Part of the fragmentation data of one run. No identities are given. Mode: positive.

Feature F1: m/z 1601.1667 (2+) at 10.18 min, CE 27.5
757.518[100]
623.504[96]
624.505[70]
806.569[70]
758.519[58]
747.501[57]
807.575[52]
816.592[50]
817.597[37]
633.526[36]
748.495[30]
634.525[24]
2665.908[22]
649.519[17]

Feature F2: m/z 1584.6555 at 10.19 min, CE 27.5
184.074[100]
623.504[30]
747.497[12]
146.982[11]
806.571[10]
624.507[9]
185.077[9]
198.089[4]
601.522[3]
748.506[3]
611.506[3]
125.000[3]
807.578[3]
186.078[2]

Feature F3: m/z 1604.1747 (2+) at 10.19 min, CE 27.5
623.503[100]
806.569[74]
747.496[64]
624.506[38]
649.520[32]
807.573[32]
748.502[25]
832.589[23]
773.513[20]
650.523[16]
794.608[13]
833.589[11]
601.521[10]
774.520[8]

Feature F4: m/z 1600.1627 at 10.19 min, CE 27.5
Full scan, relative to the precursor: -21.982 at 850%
184.074[100]
623.501[93]
757.515[50]
146.982[45]
747.503[41]
624.508[33]
806.574[25]
633.530[25]
748.511[18]
649.523[16]
611.549[13]
1548.507[11]
185.077[10]
686.176[9]

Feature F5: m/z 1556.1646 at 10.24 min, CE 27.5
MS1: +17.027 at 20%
184.074[100]
185.078[6]
125.000[2]

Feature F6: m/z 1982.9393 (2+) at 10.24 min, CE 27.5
623.503[100]
806.569[96]
747.495[63]
807.573[28]
624.506[26]
748.500[22]
601.522[9]
1590.146[6]
1591.149[4]
808.578[4]
313.275[4]
602.525[3]
798.603[3]
625.513[3]

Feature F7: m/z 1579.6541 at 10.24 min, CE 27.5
184.074[100]
623.503[8]
185.077[5]
125.000[3]
146.982[3]
624.507[3]
747.496[3]
198.090[3]
806.565[2]

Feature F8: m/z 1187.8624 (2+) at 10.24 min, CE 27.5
184.074[100]
623.502[50]
806.572[31]
747.500[28]
624.508[27]
1576.368[11]
1360.115[11]
1424.418[11]
977.933[10]
436.799[8]
390.785[8]
369.542[7]
176.552[6]

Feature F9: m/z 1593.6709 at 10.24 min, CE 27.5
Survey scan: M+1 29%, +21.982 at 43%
184.074[100]
623.503[5]
624.505[5]
146.982[3]
625.508[3]
810.605[3]
748.501[3]
198.089[2]
125.000[2]
784.593[2]
807.575[2]

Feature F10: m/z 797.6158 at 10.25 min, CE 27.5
184.074[100]
185.078[22]
186.079[9]
86.097[4]

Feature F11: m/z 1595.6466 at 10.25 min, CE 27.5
184.074[100]
185.077[6]
125.000[3]

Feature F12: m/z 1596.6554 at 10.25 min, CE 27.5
184.074[100]
185.077[11]
125.000[3]
186.078[2]

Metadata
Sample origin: Mus musculus
MS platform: Thermo Q Exactive Orbitrap
Medium: linoleic acid-enriched diet
Treatment: vehicle
Material: blood plasma
This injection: chromatography: Reversed phase; Thermo Acclaim C30 (150 x 2.1mm,3um); sample source: Plasma; diet: LA
Study: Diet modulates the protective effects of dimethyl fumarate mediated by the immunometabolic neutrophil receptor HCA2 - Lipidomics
